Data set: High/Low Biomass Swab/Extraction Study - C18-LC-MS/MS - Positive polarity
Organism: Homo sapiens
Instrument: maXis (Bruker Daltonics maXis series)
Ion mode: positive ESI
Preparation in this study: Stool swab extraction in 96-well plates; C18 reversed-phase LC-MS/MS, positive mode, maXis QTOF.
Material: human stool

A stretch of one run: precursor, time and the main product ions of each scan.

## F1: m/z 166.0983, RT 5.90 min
strong (>30%): 124.0847 125.9863 130.0825 145.0574 151.9549 166.0953
medium (5-30%): 84.9577 125.0660 128.0159 131.0708 143.9969 145.0167 150.0662 162.0022

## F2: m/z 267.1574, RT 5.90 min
strong (>30%): 81.0725 86.0038 97.0853 98.9827 172.1001 186.0603 186.1145 186.9753 202.1277 203.1381 208.0728 247.0349 249.1424 267.1586

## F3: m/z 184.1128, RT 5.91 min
strong (>30%): 101.0209 105.0333 133.9844 134.0650 143.9949 151.0347 184.1133
medium (5-30%): 82.0637 85.0661 113.9601 125.9860 155.0735 169.0801 176.0241

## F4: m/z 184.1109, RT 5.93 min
strong (>30%): 84.9579 97.9669 101.9502 105.0372 106.0334 126.9765 136.0868 143.9946 152.0381 160.9689 161.0673 161.9669 162.0082 184.1136

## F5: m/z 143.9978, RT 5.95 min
strong (>30%): 84.0258 84.9608 103.9513 104.0061 114.0874 121.9664 124.0525 125.0482 131.9623 133.0310
medium (5-30%): 97.9059

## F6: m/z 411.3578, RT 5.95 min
strong (>30%): 349.3295 376.3219 411.3568
medium (5-30%): 108.0864 125.9859 137.1325 143.1028 251.2304 311.2083 333.2250 363.0888 365.1678 371.1647 393.3426

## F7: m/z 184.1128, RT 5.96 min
strong (>30%): 84.9579 86.1034 97.9691 102.9705 116.0003 127.0504 130.0416 131.8755 141.9561 141.9824 144.0009 159.9691 165.0838 184.1114

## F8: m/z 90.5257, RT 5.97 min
strong (>30%): 79.0169 88.0240
medium (5-30%): 77.9963 79.1365 88.5260 90.5238

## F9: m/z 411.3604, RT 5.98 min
strong (>30%): 411.3570
medium (5-30%): 83.0845 108.0824 130.0984 155.0859 167.0799 188.1381 209.0779 268.0865 285.0597 303.0763 376.3172 387.1569 409.2595

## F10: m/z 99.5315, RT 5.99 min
strong (>30%): 88.0235 92.0091 96.0050 97.0266
medium (5-30%): 87.0043

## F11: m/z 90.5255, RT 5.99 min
strong (>30%): 79.0189 88.0225 90.5233
medium (5-30%): 76.5126 79.5172 80.4703

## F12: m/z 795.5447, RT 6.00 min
strong (>30%): 795.5453
medium (5-30%): 183.0945 249.0483 267.0230 274.1656 277.1728 367.1388 463.0050 533.9563 555.6547 556.0297 666.6089 767.7353 792.6861
